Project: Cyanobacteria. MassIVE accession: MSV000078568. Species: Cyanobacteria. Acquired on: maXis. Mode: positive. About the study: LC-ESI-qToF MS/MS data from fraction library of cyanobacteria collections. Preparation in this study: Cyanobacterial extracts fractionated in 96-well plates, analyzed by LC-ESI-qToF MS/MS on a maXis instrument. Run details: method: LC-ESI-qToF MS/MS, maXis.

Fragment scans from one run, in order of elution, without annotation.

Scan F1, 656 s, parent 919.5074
BEGIN PEAKS
(227.0630) 65
(363.0993) 67
(477.4919) 100
(491.4786) 87
(503.4908) 65
(506.5114) 86
(518.4841) 83
(519.4860) 56
(519.5330) 46
(535.5228) 81
(563.5375) 56
(578.5668) 71
(579.5754) 85
(591.5453) 60
(622.5748) 81
(624.5820) 49
(651.5948) 65
(901.9896) 47
END PEAKS

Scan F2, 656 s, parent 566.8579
BEGIN PEAKS
(159.0427) 49
(160.0507) 9
(209.1672) 9
(213.2608) 12
(227.0608) 100
(228.0571) 10
(295.0786) 14
(303.8947) 9
(363.1016) 58
(431.1211) 27
(435.6792) 9
(455.5332) 9
(458.5036) 8
(490.5624) 8
(522.8074) 9
(563.5938) 15
(563.9173) 9
(564.8758) 12
END PEAKS

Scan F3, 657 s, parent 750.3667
BEGIN PEAKS
(693.6845) 3
(694.6847) 2
(709.7242) 100
(710.7266) 45
(711.7241) 53
(712.7278) 19
(713.7319) 4
END PEAKS

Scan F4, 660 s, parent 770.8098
BEGIN PEAKS
(141.1633) 9
(159.0387) 33
(161.0452) 11
(195.0973) 12
(227.0612) 100
(235.2418) 14
(345.6927) 9
(361.1230) 13
(363.1011) 27
(417.2058) 10
(431.1220) 32
(447.1083) 9
(499.1388) 37
(500.1491) 11
(567.1589) 35
(635.1808) 25
(635.8173) 13
(703.2087) 12
END PEAKS

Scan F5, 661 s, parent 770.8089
BEGIN PEAKS
(159.0424) 20
(227.0134) 10
(227.0605) 100
(228.0653) 9
(235.2514) 10
(263.3000) 12
(361.1211) 12
(363.1000) 44
(431.1218) 31
(432.1461) 19
(473.2954) 18
(474.2998) 12
(499.1448) 53
(567.1606) 33
(635.1801) 20
(635.8286) 18
(671.0428) 9
(703.2017) 13
END PEAKS

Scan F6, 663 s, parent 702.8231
BEGIN PEAKS
(159.0412) 35
(227.0601) 100
(228.0630) 10
(266.0886) 11
(284.1103) 8
(304.3629) 10
(309.3635) 9
(345.3345) 22
(363.1042) 25
(402.4344) 15
(431.1229) 63
(432.1188) 13
(433.1240) 8
(499.1460) 20
(567.1670) 28
(568.1617) 11
(635.8282) 26
(699.3361) 13
END PEAKS

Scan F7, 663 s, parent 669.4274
BEGIN PEAKS
(135.9848) 27
(213.1152) 26
(227.0615) 100
(229.0576) 27
(333.0090) 24
(363.1044) 80
(389.0680) 25
(390.0777) 28
(431.1160) 47
(438.7213) 33
(457.0762) 25
(495.4769) 25
(529.5786) 24
(603.7027) 27
(619.9959) 26
(635.1743) 25
(667.3095) 23
(667.7330) 48
END PEAKS

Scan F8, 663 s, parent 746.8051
BEGIN PEAKS
(227.0619) 2
(654.6369) 2
(693.6887) 6
(694.6832) 4
(709.7235) 100
(710.7272) 44
(711.7233) 12
(745.1940) 4
END PEAKS

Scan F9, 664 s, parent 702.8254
BEGIN PEAKS
(159.0425) 26
(227.0602) 79
(295.0771) 12
(300.0685) 10
(363.1025) 21
(431.1211) 100
(432.1208) 10
(434.3751) 11
(499.1475) 20
(501.6866) 9
(533.5488) 11
(567.1533) 16
(635.1913) 12
(635.8345) 11
(636.8327) 11
(699.5312) 9
(699.8326) 11
(702.8186) 10
END PEAKS

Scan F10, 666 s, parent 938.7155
BEGIN PEAKS
(227.0611) 100
(431.1194) 40
(499.1407) 30
(499.4555) 47
(557.4847) 46
(567.1579) 34
(568.5247) 40
(585.5286) 26
(594.4985) 30
(627.5756) 28
(629.5689) 31
(635.1888) 35
(643.5698) 29
(673.5808) 28
(839.2469) 25
(882.9419) 24
(924.9898) 31
(937.0195) 24
END PEAKS

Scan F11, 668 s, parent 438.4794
BEGIN PEAKS
(159.0345) 68
(245.1632) 67
(272.0246) 57
(276.2499) 56
(301.3196) 47
(329.3860) 59
(340.7472) 59
(369.3230) 51
(371.3397) 100
(371.4071) 51
(372.3605) 76
(406.4278) 64
(435.5154) 45
END PEAKS

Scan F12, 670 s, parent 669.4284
BEGIN PEAKS
(159.0402) 43
(227.0594) 100
(228.0643) 19
(236.2473) 16
(272.3235) 18
(363.1003) 77
(431.1236) 41
(461.5170) 18
(499.1406) 23
(508.3965) 19
(538.1597) 23
(567.1567) 23
(664.3301) 16
(667.3112) 40
(667.6437) 18
(667.7225) 31
(667.8005) 24
(667.8359) 32
END PEAKS

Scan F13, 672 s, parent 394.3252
BEGIN PEAKS
(134.1630) 100
(159.0434) 90
(179.0748) 46
(181.0729) 40
(204.0966) 32
(217.0215) 30
(227.0651) 37
(251.2878) 32
(253.2997) 37
(267.2364) 35
(352.9727) 32
(353.3373) 33
(355.4171) 34
END PEAKS

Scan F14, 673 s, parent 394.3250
BEGIN PEAKS
(103.1124) 25
(134.1622) 100
(139.1603) 25
(149.0958) 29
(159.0408) 49
(184.9832) 23
(185.1863) 31
(227.0625) 41
(251.2950) 25
(282.0240) 28
(294.3615) 32
(323.6922) 24
(332.3630) 27
(355.3495) 24
(355.4321) 28
(357.0778) 25
(368.1118) 24
(392.3933) 29
END PEAKS

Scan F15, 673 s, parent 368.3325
BEGIN PEAKS
(164.0901) 79
(207.0248) 65
(231.0959) 68
(315.7442) 100
(351.7898) 72
END PEAKS

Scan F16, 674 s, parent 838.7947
BEGIN PEAKS
(144.8266) 7
(159.0399) 10
(227.0608) 100
(233.0211) 7
(291.3361) 11
(315.3369) 8
(340.2291) 7
(363.0977) 18
(431.1278) 23
(499.1392) 13
(567.1608) 19
(568.1784) 8
(578.6463) 7
(585.7245) 10
(635.1865) 8
(636.1940) 8
(703.2102) 28
(808.4365) 7
END PEAKS

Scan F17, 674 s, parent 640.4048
BEGIN PEAKS
(201.0561) 40
(227.0622) 100
(267.0926) 45
(269.1004) 60
(301.3625) 39
(350.9794) 45
(369.3802) 40
(389.0518) 66
(420.9912) 40
(464.7383) 39
(508.3918) 46
(530.7795) 41
(561.6633) 42
(595.6490) 47
(606.1795) 41
(636.8419) 39
(638.7774) 59
(638.8199) 62
END PEAKS

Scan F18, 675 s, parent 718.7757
BEGIN PEAKS
(227.0638) 81
(229.0634) 31
(244.0548) 48
(247.2183) 31
(295.0854) 30
(355.4239) 31
(380.1238) 32
(395.2012) 32
(447.1006) 44
(448.1111) 72
(522.8608) 31
(583.3389) 30
(583.3918) 30
(595.5226) 30
(601.7277) 30
(714.9033) 31
(715.2386) 34
(717.1365) 100
END PEAKS

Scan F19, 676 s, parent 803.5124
BEGIN PEAKS
(121.1571) 27
(133.1627) 16
(145.1727) 19
(171.1580) 16
(171.1980) 16
(197.2258) 17
(227.0616) 38
(237.2426) 18
(249.2821) 16
(291.3136) 19
(357.3253) 19
(363.1022) 29
(431.1151) 22
(499.1400) 26
(567.1578) 19
(583.6929) 34
(605.6879) 100
(606.6934) 42
END PEAKS

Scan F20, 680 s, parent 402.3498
BEGIN PEAKS
(130.0481) 37
(132.1404) 38
(142.1538) 37
(150.1657) 100
(150.1878) 54
(157.1650) 39
(159.0398) 39
(184.9832) 40
(225.2355) 42
(266.0911) 26
(399.4629) 45
(400.4307) 44
END PEAKS

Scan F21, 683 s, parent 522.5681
BEGIN PEAKS
(159.0062) 47
(184.9345) 89
(185.9294) 52
(207.1865) 47
(270.3247) 47
(320.0607) 46
(320.9465) 73
(321.9508) 46
(334.8961) 46
(383.0921) 56
(385.2741) 100
(429.4799) 49
(455.4223) 76
(490.9413) 51
(492.6628) 62
(519.4861) 65
(520.5573) 51
(520.7047) 56
END PEAKS

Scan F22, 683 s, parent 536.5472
BEGIN PEAKS
(130.0256) 64
(166.1166) 60
(188.1052) 68
(189.0263) 57
(193.1396) 69
(223.2525) 67
(244.0022) 58
(263.3074) 57
(264.3290) 58
(318.8760) 64
(402.0254) 56
(405.0068) 65
(469.4681) 100
(471.9092) 56
(492.6682) 57
(493.6838) 60
(520.7185) 71
(534.1092) 61
END PEAKS

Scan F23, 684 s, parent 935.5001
BEGIN PEAKS
(158.9628) 33
(226.9509) 68
(294.9394) 15
(362.9271) 19
(430.9163) 13
(503.2436) 100
(504.2462) 35
(551.2126) 15
(579.2515) 15
(607.2565) 14
(608.2665) 15
(634.8771) 14
(659.2474) 32
(660.2523) 14
(693.2867) 43
(694.2932) 15
(770.8611) 14
(933.5610) 13
END PEAKS

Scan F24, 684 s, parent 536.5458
BEGIN PEAKS
(184.8908) 58
(185.8934) 58
(188.8246) 62
(226.9515) 100
(230.9294) 54
(262.2661) 54
(263.1403) 56
(270.2809) 56
(284.3391) 68
(285.3158) 63
(302.9153) 58
(348.0791) 56
(492.5478) 64
(499.3555) 54
(506.5727) 63
(533.3224) 59
(533.8245) 85
(534.4076) 58
END PEAKS

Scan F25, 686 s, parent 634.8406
BEGIN PEAKS
(137.8782) 6
(159.0023) 27
(227.0080) 100
(228.0056) 8
(229.9976) 7
(295.0164) 9
(363.0149) 76
(364.0143) 12
(431.0190) 78
(432.0192) 6
(499.0230) 22
(522.5354) 6
(537.7271) 6
(567.0261) 9
(620.8085) 6
(632.5886) 13
(632.7161) 7
(633.2745) 9
END PEAKS

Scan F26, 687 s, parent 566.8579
BEGIN PEAKS
(159.0408) 32
(185.0675) 5
(214.2564) 5
(227.0623) 100
(253.2811) 5
(295.0808) 29
(296.0829) 8
(297.0765) 5
(363.1035) 72
(364.1091) 8
(431.1259) 64
(492.7832) 5
(510.7976) 5
(521.8389) 6
(563.6343) 5
(564.1354) 7
(564.7549) 6
(564.8890) 11
END PEAKS

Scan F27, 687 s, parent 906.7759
BEGIN PEAKS
(159.0416) 19
(198.0759) 12
(227.0620) 100
(228.0631) 13
(363.1000) 22
(431.1206) 25
(499.1499) 17
(576.5433) 13
(581.5489) 20
(582.5583) 16
(591.5515) 16
(593.5590) 13
(607.5398) 12
(625.5677) 13
(635.1814) 17
(703.2063) 17
(771.2101) 17
(904.0001) 30
END PEAKS

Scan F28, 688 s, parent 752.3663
BEGIN PEAKS
(123.1503) 10
(148.0696) 10
(159.0526) 10
(227.0637) 21
(266.0795) 11
(389.0493) 11
(420.9233) 9
(421.0908) 10
(431.1308) 15
(442.5040) 10
(500.1461) 10
(709.7221) 100
(710.7253) 36
(711.7264) 74
(712.7208) 33
(712.7804) 10
(713.7176) 11
(749.8636) 13
END PEAKS

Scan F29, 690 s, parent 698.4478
BEGIN PEAKS
(158.9630) 19
(218.9175) 14
(226.9525) 89
(234.9974) 12
(330.2323) 13
(362.9243) 51
(422.8777) 13
(430.9151) 100
(498.8946) 35
(566.8872) 52
(634.8867) 14
(666.4797) 13
(690.3915) 14
(694.4921) 14
(694.9485) 12
(696.0150) 17
(696.5074) 18
(696.6332) 16
END PEAKS

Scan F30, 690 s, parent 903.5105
BEGIN PEAKS
(226.9541) 100
(227.9628) 12
(362.9291) 24
(498.9059) 13
(560.2429) 12
(563.2766) 10
(565.2378) 13
(566.8884) 11
(573.1774) 8
(581.2772) 14
(582.2757) 9
(631.2697) 9
(634.8865) 26
(702.8682) 17
(770.8648) 15
(869.5540) 8
(886.5626) 11
(901.5904) 18
END PEAKS

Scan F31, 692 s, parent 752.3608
BEGIN PEAKS
(119.0919) 13
(226.9546) 20
(236.1399) 11
(275.1293) 11
(281.0834) 11
(315.1537) 11
(362.9240) 12
(413.2097) 11
(454.8591) 11
(588.4391) 10
(620.9020) 11
(709.3796) 100
(710.3855) 38
(711.3855) 22
(712.3827) 27
(713.3846) 11
(749.5209) 24
(750.5051) 14
END PEAKS

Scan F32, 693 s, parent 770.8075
BEGIN PEAKS
(159.0029) 29
(217.9465) 11
(227.0064) 100
(363.0166) 28
(389.9879) 8
(431.0172) 45
(432.0194) 15
(499.0234) 91
(502.0356) 10
(567.0256) 53
(568.0228) 11
(635.0345) 27
(635.6713) 13
(636.0469) 11
(636.6766) 9
(699.1681) 9
(767.1041) 9
(767.7822) 12
END PEAKS

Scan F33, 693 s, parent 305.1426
BEGIN PEAKS
(247.1905) 92
(249.1785) 100
(265.2429) 71
(277.2433) 94
(303.2099) 76
END PEAKS

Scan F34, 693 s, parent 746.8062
BEGIN PEAKS
(159.0000) 29
(185.0361) 24
(227.0070) 35
(271.0411) 33
(319.0223) 20
(363.0214) 20
(377.3564) 22
(388.9352) 20
(401.4024) 20
(431.0181) 27
(695.5361) 24
(709.5497) 100
(710.5516) 30
(711.5482) 61
(743.7886) 20
(744.0025) 21
(744.8094) 21
(745.0109) 56
END PEAKS

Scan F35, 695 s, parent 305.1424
BEGIN PEAKS
(175.9921) 100
(193.2135) 86
(220.1935) 90
(303.2484) 98
(303.3015) 64
END PEAKS

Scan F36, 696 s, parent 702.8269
BEGIN PEAKS
(159.0414) 31
(227.0601) 100
(228.0634) 17
(295.0822) 16
(363.0984) 22
(431.1226) 88
(432.1273) 11
(499.1415) 32
(567.1688) 18
(583.2993) 10
(635.1683) 12
(635.8272) 21
(670.8142) 10
(692.6539) 10
(698.8125) 13
(699.3173) 56
(699.8190) 56
(700.3282) 11
END PEAKS

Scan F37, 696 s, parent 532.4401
BEGIN PEAKS
(122.9818) 18
(159.0405) 31
(227.0596) 100
(228.0608) 33
(233.0237) 17
(277.1036) 17
(292.2976) 22
(361.2829) 15
(363.1013) 21
(363.3404) 17
(380.1076) 18
(464.4070) 19
(492.7938) 16
(521.5678) 22
(529.6381) 29
(530.0663) 19
(530.5797) 21
(530.7900) 27
END PEAKS

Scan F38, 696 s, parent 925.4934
BEGIN PEAKS
(227.0594) 95
(257.2744) 22
(363.1079) 28
(466.4798) 23
(504.4799) 31
(537.4847) 100
(538.4865) 86
(571.5054) 23
(613.5311) 23
(614.5443) 44
(645.5793) 62
(647.5148) 30
(893.9396) 44
(921.0087) 32
(921.9900) 95
(922.4426) 52
(922.9833) 42
(923.4594) 32
END PEAKS

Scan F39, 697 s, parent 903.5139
BEGIN PEAKS
(159.0449) 14
(227.0615) 93
(363.1031) 27
(431.1165) 42
(499.1387) 15
(515.5088) 16
(567.1651) 20
(591.5466) 30
(592.5458) 17
(623.6048) 16
(635.1905) 26
(771.2288) 37
(825.9307) 30
(826.9355) 21
(853.9336) 15
(885.9753) 100
(886.9869) 45
(887.9810) 14
END PEAKS

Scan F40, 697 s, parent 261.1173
BEGIN PEAKS
(91.0212) 76
(173.2147) 91
(190.9845) 80
(219.1995) 87
(248.2241) 93
(259.1591) 100
END PEAKS

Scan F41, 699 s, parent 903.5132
BEGIN PEAKS
(227.0604) 77
(363.1039) 20
(431.1237) 15
(503.4880) 15
(531.4981) 18
(591.5406) 17
(623.5931) 11
(626.5735) 11
(635.1830) 14
(703.1996) 11
(771.2166) 22
(825.9269) 43
(826.9422) 48
(853.9371) 42
(854.9395) 31
(885.9827) 100
(886.9843) 83
(887.9839) 23
END PEAKS

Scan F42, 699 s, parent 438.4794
BEGIN PEAKS
(122.1534) 61
(163.0206) 53
(193.1447) 71
(227.0668) 47
(227.0721) 100
(233.0151) 54
(243.2376) 48
(272.9084) 49
(283.3221) 53
(286.2750) 52
(303.1068) 53
(330.9486) 43
(369.1700) 47
(371.3459) 84
(389.3601) 40
END PEAKS

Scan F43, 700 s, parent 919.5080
BEGIN PEAKS
(227.0621) 31
(476.4779) 20
(502.4738) 17
(503.4839) 48
(531.4932) 48
(565.5173) 23
(591.5449) 100
(592.5511) 24
(677.6238) 48
(678.6227) 23
(815.9324) 21
(832.9532) 92
(833.9554) 44
(859.9449) 22
(875.9898) 36
(876.9857) 29
(901.9806) 56
(902.9837) 50
END PEAKS

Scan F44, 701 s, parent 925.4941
BEGIN PEAKS
(227.0608) 23
(363.1009) 18
(504.4876) 16
(537.4857) 35
(538.4859) 23
(581.4876) 11
(592.5455) 18
(613.5425) 11
(614.5409) 11
(645.5773) 17
(646.5792) 12
(678.6301) 12
(680.6123) 12
(903.9805) 15
(921.0102) 21
(922.0082) 100
(922.4795) 13
(923.0107) 47
END PEAKS

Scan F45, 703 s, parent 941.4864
BEGIN PEAKS
(48.9405) 18
(159.0410) 23
(227.0597) 80
(295.0837) 41
(363.1011) 58
(431.1219) 42
(477.4963) 29
(501.4611) 18
(514.4912) 21
(537.4833) 38
(631.5325) 26
(673.5822) 20
(699.6180) 100
(700.6156) 38
(771.2194) 19
(815.9410) 22
(910.9505) 19
(924.9883) 18
END PEAKS

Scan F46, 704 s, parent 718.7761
BEGIN PEAKS
(144.1351) 72
(227.0592) 100
(243.0389) 52
(244.0717) 57
(252.9952) 55
(282.0770) 51
(295.0786) 84
(313.2196) 52
(363.1148) 90
(396.7937) 67
(431.1133) 53
(448.1185) 73
(517.1412) 51
(579.7723) 51
(649.7469) 50
(715.7528) 66
(715.7964) 60
(717.1403) 98
END PEAKS

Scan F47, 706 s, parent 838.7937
BEGIN PEAKS
(128.0871) 8
(159.0434) 27
(227.0614) 100
(285.2451) 10
(291.3338) 14
(363.1040) 21
(380.9973) 8
(431.1221) 30
(466.7572) 8
(492.1318) 8
(541.1523) 8
(567.1616) 67
(568.1649) 15
(585.7346) 15
(634.5527) 9
(635.1796) 11
(703.2064) 40
(771.2227) 20
END PEAKS

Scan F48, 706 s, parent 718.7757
BEGIN PEAKS
(159.0433) 53
(203.1303) 49
(227.0623) 100
(236.2684) 53
(257.0385) 43
(257.0832) 47
(302.3584) 54
(381.3238) 52
(397.4797) 48
(431.1108) 56
(448.1148) 43
(499.1428) 57
(581.4779) 63
(584.1550) 56
(622.5154) 46
(688.8251) 46
(715.8217) 55
(717.1522) 82
END PEAKS

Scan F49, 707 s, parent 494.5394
BEGIN PEAKS
(111.0959) 7
(159.0414) 10
(227.0616) 100
(261.7386) 8
(262.7154) 6
(350.3008) 7
(350.6959) 7
(363.0985) 12
(366.8898) 8
(426.3628) 7
(460.4951) 7
(463.4987) 11
(464.7382) 7
(479.0905) 7
(488.5086) 7
(491.5396) 7
(492.7891) 15
(492.9105) 8
END PEAKS

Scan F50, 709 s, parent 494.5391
BEGIN PEAKS
(114.0274) 12
(159.0405) 13
(184.9829) 9
(207.1190) 9
(227.0620) 100
(261.2784) 11
(262.3091) 9
(363.1065) 28
(380.0152) 10
(386.3865) 10
(425.3512) 15
(431.1267) 9
(443.9567) 12
(450.4776) 11
(455.5136) 12
(475.7329) 11
(492.5437) 14
(492.7877) 19
END PEAKS

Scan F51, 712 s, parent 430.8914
BEGIN PEAKS
(91.0213) 6
(149.0301) 6
(159.0413) 20
(163.1098) 6
(184.9740) 6
(226.9686) 6
(227.0618) 100
(228.0649) 16
(295.0762) 11
(357.3560) 7
(361.3409) 6
(363.1044) 8
(369.0136) 9
END PEAKS

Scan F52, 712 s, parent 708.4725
BEGIN PEAKS
(159.0399) 15
(227.0613) 23
(371.3401) 12
(383.3277) 12
(439.4129) 36
(495.5049) 100
(496.5063) 60
(497.5076) 10
(498.5027) 10
(551.5931) 95
(552.5989) 25
(553.6067) 17
(607.6859) 25
(608.7005) 11
(663.7748) 88
(664.7855) 48
(665.7816) 21
(705.8080) 10
END PEAKS

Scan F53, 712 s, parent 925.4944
BEGIN PEAKS
(227.0593) 42
(263.2560) 27
(431.1263) 27
(525.4684) 22
(533.4924) 25
(537.4833) 35
(538.4948) 27
(591.5401) 29
(592.5507) 59
(593.5546) 35
(594.5558) 26
(597.5247) 21
(678.6260) 35
(679.6331) 36
(921.0043) 26
(922.0078) 100
(923.0063) 54
(923.9912) 27
END PEAKS

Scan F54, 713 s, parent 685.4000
BEGIN PEAKS
(683.7658) 100
END PEAKS

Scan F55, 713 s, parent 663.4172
BEGIN PEAKS
(158.9520) 12
(159.0403) 42
(227.0604) 16
(383.3217) 28
(389.0429) 15
(439.4126) 41
(440.4233) 28
(441.4153) 10
(459.1687) 10
(495.5039) 100
(496.5095) 33
(499.1442) 11
(551.5914) 18
(552.6011) 11
(567.1741) 16
(607.6829) 18
(608.6876) 22
(661.9168) 11
END PEAKS

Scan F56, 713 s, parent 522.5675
BEGIN PEAKS
(126.0901) 35
(184.9805) 30
(185.0645) 31
(217.0215) 32
(231.0415) 42
(252.8754) 32
(253.0003) 37
(295.0757) 32
(389.0464) 60
(443.5298) 33
(455.5261) 40
(464.4861) 30
(486.0271) 41
(500.9871) 57
(501.7672) 34
(519.5541) 33
(520.8240) 100
END PEAKS

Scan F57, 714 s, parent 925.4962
BEGIN PEAKS
(227.0626) 59
(257.2292) 35
(263.2554) 100
(263.2932) 50
(527.4664) 38
(537.4734) 37
(539.5048) 47
(542.4850) 59
(560.5256) 35
(592.5446) 36
(627.5664) 37
(679.6380) 33
(685.7684) 59
(889.9887) 33
(897.4692) 34
(908.9802) 41
(922.0034) 83
(922.9883) 43
END PEAKS

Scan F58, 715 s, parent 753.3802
BEGIN PEAKS
(95.1330) 8
(159.0400) 18
(227.0627) 12
(271.1166) 7
(423.4836) 6
(431.1303) 5
(459.6555) 5
(685.7686) 100
(686.7705) 49
(687.7686) 15
(693.6776) 5
(709.7252) 13
(710.7246) 16
(711.7269) 24
(712.7277) 8
(726.8246) 10
(750.5369) 6
(751.8701) 8
END PEAKS

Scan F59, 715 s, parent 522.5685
BEGIN PEAKS
(101.8671) 30
(184.9970) 39
(227.0658) 36
(264.8890) 50
(321.0263) 44
(427.4583) 30
(480.7503) 39
(484.0634) 38
(519.0730) 44
(520.5753) 35
(520.8019) 62
(520.8331) 100
END PEAKS

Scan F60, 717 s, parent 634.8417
BEGIN PEAKS
(159.0403) 59
(160.0450) 10
(227.0591) 100
(229.0595) 11
(284.9960) 7
(295.0739) 19
(363.0998) 76
(364.0987) 7
(431.1219) 95
(432.1260) 8
(433.1193) 8
(499.1382) 21
(510.7994) 7
(549.6218) 7
(567.1727) 7
(599.6676) 8
(631.7473) 7
(632.8984) 15
END PEAKS

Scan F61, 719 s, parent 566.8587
BEGIN PEAKS
(159.0427) 15
(227.0610) 100
(229.0611) 4
(229.1985) 6
(243.1408) 4
(295.0805) 16
(354.2719) 5
(363.1025) 66
(365.1169) 4
(430.9492) 4
(431.1196) 35
(432.1341) 5
(450.0415) 4
(499.1391) 7
(511.8031) 6
(530.6539) 5
(563.6595) 5
(564.8810) 8
END PEAKS

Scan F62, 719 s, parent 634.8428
BEGIN PEAKS
(159.0427) 46
(227.0610) 100
(228.0677) 12
(243.2401) 7
(295.0799) 9
(305.3108) 9
(353.2572) 7
(362.7562) 7
(363.1016) 63
(431.1230) 50
(437.4491) 7
(483.7629) 7
(491.4468) 7
(499.1363) 20
(511.8109) 9
(557.1470) 7
(567.1491) 8
(632.9332) 9
END PEAKS

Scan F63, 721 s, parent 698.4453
BEGIN PEAKS
(159.0427) 29
(227.0616) 100
(293.0780) 9
(295.0733) 8
(358.3393) 11
(363.1020) 24
(374.2665) 10
(430.6855) 11
(431.1220) 49
(495.1527) 10
(499.1431) 19
(559.1278) 9
(561.3801) 10
(567.1606) 22
(627.1332) 10
(635.1796) 13
(635.8252) 12
(696.8713) 8
END PEAKS

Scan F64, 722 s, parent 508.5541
BEGIN PEAKS
(185.1128) 60
(201.0475) 51
(294.3266) 53
(305.0471) 55
(307.0425) 64
(370.3257) 54
(371.3396) 76
(389.0634) 71
(424.9992) 61
(428.2722) 56
(438.4471) 85
(440.3585) 78
(477.0361) 61
(505.7577) 87
(506.5664) 68
(506.7657) 76
(506.8051) 92
(508.5516) 100
END PEAKS

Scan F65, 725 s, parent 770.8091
BEGIN PEAKS
(130.0481) 12
(159.0402) 27
(218.0049) 8
(227.0625) 100
(228.0713) 8
(266.0952) 8
(351.3381) 8
(363.1014) 25
(431.1225) 35
(440.3701) 9
(441.4862) 8
(470.1472) 11
(499.1400) 38
(567.1621) 34
(635.1860) 25
(703.1994) 16
(767.9856) 13
(768.1827) 8
END PEAKS

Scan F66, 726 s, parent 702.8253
BEGIN PEAKS
(159.0414) 37
(177.2095) 8
(227.0629) 100
(228.0605) 7
(295.0800) 14
(363.1006) 64
(364.1071) 8
(371.3384) 8
(431.1241) 71
(432.1252) 15
(432.7917) 8
(433.1293) 8
(551.5901) 7
(567.1655) 21
(569.6085) 11
(663.7717) 10
(699.8188) 9
(700.7321) 8
END PEAKS

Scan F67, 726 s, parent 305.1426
BEGIN PEAKS
(146.9765) 66
(149.1298) 49
(169.0795) 52
(230.2281) 64
(290.3280) 59
(303.2936) 60
(303.3314) 100
END PEAKS

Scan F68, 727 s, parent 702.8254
BEGIN PEAKS
(133.1639) 8
(159.0412) 23
(217.0324) 13
(227.0609) 73
(295.0870) 10
(363.1016) 21
(420.4720) 7
(423.4284) 8
(431.1229) 100
(432.1230) 19
(499.1389) 25
(539.5415) 8
(567.1586) 22
(626.5842) 8
(635.1584) 11
(670.8145) 8
(699.8572) 8
(700.3144) 9
END PEAKS

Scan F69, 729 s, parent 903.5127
BEGIN PEAKS
(159.0414) 19
(227.0598) 53
(363.0995) 19
(503.4862) 27
(521.5053) 17
(522.5012) 19
(537.5064) 37
(538.5156) 81
(539.5186) 25
(565.5165) 64
(566.5182) 27
(567.1585) 17
(581.5516) 22
(607.5455) 32
(625.5652) 100
(626.5668) 32
(635.1860) 24
(771.2175) 25
END PEAKS

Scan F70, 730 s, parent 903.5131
BEGIN PEAKS
(227.0600) 41
(363.0995) 20
(503.4841) 30
(521.5031) 28
(522.5094) 23
(537.5067) 59
(538.5157) 96
(539.5189) 45
(565.5140) 97
(566.5176) 47
(581.5529) 31
(607.5450) 61
(625.5664) 100
(626.5684) 52
(627.5706) 22
(635.1771) 18
(771.2223) 17
(885.9740) 27
END PEAKS

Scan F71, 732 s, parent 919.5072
BEGIN PEAKS
(226.9442) 97
(362.9117) 61
(430.8976) 27
(498.8846) 31
(503.2247) 100
(504.2239) 31
(536.2430) 27
(537.2287) 33
(547.2298) 30
(564.2394) 29
(566.8873) 37
(579.2354) 41
(588.2010) 28
(592.2460) 28
(607.2299) 34
(916.6647) 34
(917.5171) 50
(917.5547) 59
END PEAKS

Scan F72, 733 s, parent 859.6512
BEGIN PEAKS
(180.9484) 36
(226.8295) 40
(239.9310) 32
(250.9964) 35
(252.9391) 38
(362.7304) 52
(377.0620) 50
(448.0459) 32
(449.0508) 46
(463.0529) 45
(551.1958) 39
(573.1669) 44
(585.1411) 36
(645.1522) 50
(755.1754) 46
(757.1942) 60
(856.1843) 30
(857.2244) 100
END PEAKS

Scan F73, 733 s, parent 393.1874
BEGIN PEAKS
(107.0279) 88
(113.8901) 68
(117.0048) 59
(138.0606) 79
(158.8777) 71
(158.8977) 91
(165.0788) 61
(171.0212) 62
(185.0327) 73
(200.0458) 83
(201.8971) 100
(215.0693) 67
(297.0954) 70
(311.1084) 59
(339.0471) 64
(390.9460) 80
(390.9867) 80
(391.0842) 62
END PEAKS

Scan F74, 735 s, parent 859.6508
BEGIN PEAKS
(181.0432) 40
(226.9446) 53
(309.1923) 54
(362.9145) 33
(377.2535) 46
(430.9025) 38
(449.2758) 98
(533.3632) 66
(585.4354) 47
(603.4362) 34
(645.4821) 47
(646.4919) 46
(659.5054) 37
(755.5685) 36
(757.5726) 45
(758.5649) 58
(841.6628) 45
(857.6521) 100
END PEAKS
